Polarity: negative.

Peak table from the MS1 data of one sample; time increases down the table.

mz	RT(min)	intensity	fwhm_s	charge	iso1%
921.642	17.48	5.2e1	6	-	-
806.617	17.48	3.4e1	5	-	-
965.666	17.48	2.9e1	6	-	-
816.600	17.48	2.9e1	11	-	-
923.657	17.49	6.9e1	11	-	-
527.433	17.49	4.7e1	9	-	-
799.581	17.49	3.5e1	4	-	-
1024.721	17.49	2.7e1	5	-	-
668.515	17.49	2.6e1	4	-	-
739.551	17.49	2.2e1	3	-	-
1022.735	17.50	6.3e1	19	-	-
803.564	17.50	5.7e1	5	-	-
846.620	17.50	5.6e1	5	-	-
700.501	17.50	5.1e1	10	-	-
991.714	17.50	4.3e1	4	-	-
1005.683	17.50	4.3e1	7	-	-
701.507	17.50	3.8e1	4	-	-
769.618	17.50	3.6e1	5	-	-
910.683	17.50	2.2e1	5	-	-
621.507	17.50	2.0e1	4	-	-
738.569	17.50	1.7e1	4	-	-
144.922	17.50	4.1e1	23	-	-
759.596	17.50	4.0e1	6	-	-
796.596	17.50	3.1e1	5	-	-
936.673	17.50	2.6e1	4	-	-
1009.752	17.51	3.3e1	5	-	-
172.833	17.51	3.1e1	5	-	-
1061.737	17.51	2.1e1	4	-	-
997.746	17.51	2.0e1	4	-	-
841.655	17.51	1.5e1	5	-	-
947.668	17.52	5.1e1	16	-	-
1036.743	17.52	2.8e1	3	-	-
820.540	17.52	2.3e1	4	-	-
831.609	17.53	6.0e1	5	-	-
1035.753	17.53	5.5e1	4	-	-
907.673	17.53	3.1e1	4	-	-
976.665	17.53	2.4e1	4	-	-
293.176	17.53	2.1e1	4	-	-
989.628	17.53	1.9e1	5	-	-
1069.624	17.53	1.9e1	5	-	-
864.617	17.53	1.6e1	5	-	-
914.663	17.54	6.5e1	2	-	-
795.613	17.54	5.4e1	9	-	-
485.287	17.54	4.8e1	10	-	-
843.616	17.54	3.4e1	6	-	-
828.602	17.54	2.3e1	5	-	-
1123.766	17.54	1.7e1	5	-	-
890.677	17.55	6.8e1	5	-	-
991.693	17.55	4.1e1	14	-	-
946.701	17.55	3.6e1	4	-	-
747.590	17.55	3.2e1	4	-	-
695.524	17.55	3.2e1	4	-	-
807.630	17.55	3.1e1	7	-	-
1020.710	17.55	2.8e1	5	-	-
877.634	17.55	2.6e1	4	-	-
795.604	17.56	6.3e1	5	-	-
832.616	17.56	4.6e1	7	-	-
1051.759	17.56	4.4e1	8	-	-
922.640	17.56	3.8e1	11	-	-
113.926	17.56	3.7e1	8	-	-
1003.670	17.56	2.8e1	5	-	-
776.582	17.56	2.2e1	5	-	-
201.805	17.56	2.1e1	9	-	-
586.401	17.56	1.6e1	6	-	-
714.512	17.56	6.4e1	7	-	-
921.657	17.56	5.5e1	6	-	-
817.584	17.56	5.3e1	7	-	-
993.711	17.56	4.6e1	6	-	-
799.593	17.56	3.6e1	5	-	-
528.450	17.56	2.0e1	5	-	-
1134.791	17.56	1.5e1	6	-	-
200.857	17.57	5.5e1	17	-	-
495.330	17.57	5.2e1	4	-	-
963.680	17.57	2.6e1	4	-	-
406.268	17.57	2.5e1	4	-	-
537.388	17.57	2.1e1	5	-	-
709.616	17.57	1.3e1	3	-	-
466.348	17.58	6.0e1	3	-	-
437.333	17.58	5.5e1	4	-	-
860.621	17.58	5.0e1	9	-	-
897.658	17.58	3.9e1	3	-	-
132.903	17.58	2.6e1	6	-	-
1001.618	17.59	4.8e1	4	-	-
761.612	17.59	4.6e1	7	-	-
920.684	17.60	2.7e1	4	-	-
862.626	17.60	2.5e1	2	-	-
942.712	17.60	2.3e1	3	-	-
787.587	17.61	6.0e1	6	-	-
932.687	17.61	5.1e1	8	-	-
1002.642	17.61	4.3e1	7	-	-
958.670	17.61	3.8e1	8	-	-
169.834	17.61	2.9e1	5	-	-
225.797	17.61	6.6e1	4	-	-
987.659	17.61	3.7e1	6	-	-
167.837	17.61	2.5e1	4	-	-
935.679	17.62	4.2e1	5	-	-
1006.720	17.62	2.9e1	4	-	-
114.936	17.62	2.1e1	3	-	-
1052.755	17.62	2.0e1	4	-	-
1093.774	17.62	1.5e1	6	-	-
655.497	17.63	5.5e1	5	-	-
789.571	17.63	5.2e1	9	-	-
847.629	17.63	4.8e1	6	-	-
801.586	17.63	3.3e1	7	-	-
977.676	17.63	3.3e1	4	-	-
293.179	17.63	2.5e1	6	-	-
762.597	17.64	3.8e1	5	-	-
975.665	17.64	3.2e1	4	-	-
774.606	17.64	2.9e1	5	-	-
992.701	17.64	2.5e1	4	-	-
1080.743	17.65	2.8e1	4	-	-
882.661	17.65	2.1e1	7	-	-
831.603	17.66	5.5e1	6	-	-
927.682	17.66	4.1e1	3	-	-
467.318	17.67	6.4e1	5	-	-
914.677	17.67	6.1e1	14	-	-
234.820	17.67	5.5e1	4	-	-
861.616	17.67	4.9e1	8	-	-
712.531	17.67	4.5e1	8	-	-
113.926	17.67	3.6e1	8	-	-
920.665	17.67	3.6e1	6	-	-
863.614	17.67	3.1e1	6	-	-
168.839	17.67	2.7e1	6	-	-
897.652	17.67	6.5e1	5	-	-
765.607	17.67	5.0e1	7	-	-
875.660	17.67	4.3e1	7	-	-
225.800	17.67	2.7e1	4	-	-
706.554	17.67	2.4e1	8	-	-
1020.721	17.67	2.4e1	3	-	-
1047.737	17.67	1.9e1	7	-	-
349.232	17.68	6.0e1	6	-	-
799.589	17.68	3.9e1	10	-	-
857.628	17.68	2.7e1	4	-	-
844.603	17.68	2.3e1	6	-	-
952.692	17.68	1.7e1	3	-	-
933.673	17.69	5.8e1	5	1	68
627.446	17.69	5.7e1	6	-	-
406.274	17.69	2.5e1	4	-	-
174.830	17.69	2.2e1	4	-	-
720.458	17.70	6.3e1	3	-	-
701.534	17.70	4.1e1	4	-	-
938.662	17.70	3.6e1	5	-	-
153.872	17.70	3.0e1	5	-	-
766.613	17.70	3.0e1	11	-	-
794.607	17.70	2.9e1	5	-	-
117.923	17.71	4.8e1	7	-	-
466.338	17.71	4.6e1	3	-	-
940.675	17.71	3.9e1	4	-	-
1134.797	17.71	2.7e1	6	-	-
768.614	17.71	2.6e1	4	-	-
972.674	17.71	2.5e1	6	-	-
788.626	17.71	2.4e1	5	-	-
762.623	17.71	2.0e1	5	-	-
155.866	17.71	1.6e1	5	-	-
988.619	17.71	1.5e1	5	-	-
767.623	17.72	5.1e1	5	-	-
101.932	17.72	4.6e1	7	-	-
910.667	17.72	3.9e1	6	-	-
168.839	17.72	2.8e1	5	-	-
907.672	17.72	2.5e1	6	-	-
468.324	17.72	2.1e1	6	-	-
581.438	17.72	5.1e1	3	-	-
859.635	17.72	4.8e1	5	-	-
820.553	17.72	4.5e1	6	-	-
482.332	17.72	3.9e1	5	-	-
153.867	17.72	2.6e1	5	-	-
806.633	17.72	2.4e1	8	-	-
1091.765	17.72	1.4e1	3	-	-
1050.755	17.73	6.8e1	4	-	-
918.688	17.73	6.7e1	4	-	-
912.685	17.73	5.9e1	8	-	-
932.677	17.73	5.0e1	5	-	-
485.292	17.73	4.7e1	4	-	-
927.685	17.73	4.4e1	5	-	-
643.431	17.73	3.8e1	4	-	-
829.591	17.73	3.3e1	4	-	-
479.336	17.74	5.6e1	5	-	-
1005.707	17.74	4.4e1	4	-	-
987.645	17.74	4.2e1	6	-	-
1063.777	17.74	4.1e1	5	-	-
843.611	17.74	3.6e1	4	-	-
973.650	17.74	2.8e1	5	-	-
653.517	17.74	2.5e1	5	-	-
796.602	17.75	4.8e1	6	-	-
695.542	17.75	4.3e1	3	-	-
782.650	17.75	3.4e1	4	-	-
1019.742	17.75	3.0e1	4	-	-
993.718	17.76	4.5e1	5	-	-
975.660	17.76	3.3e1	3	-	-
965.661	17.76	2.7e1	10	-	-
853.650	17.76	2.5e1	3	-	-
905.685	17.77	5.8e1	3	-	-
199.849	17.77	5.2e1	3	-	-
935.671	17.77	4.7e1	7	-	-
172.834	17.77	3.8e1	8	-	-
727.515	17.77	3.6e1	6	-	-
713.165	17.77	2.5e1	5	-	-
813.565	17.77	2.2e1	4	-	-
1133.801	17.77	2.2e1	4	-	-
618.963	17.77	1.9e1	8	-	-
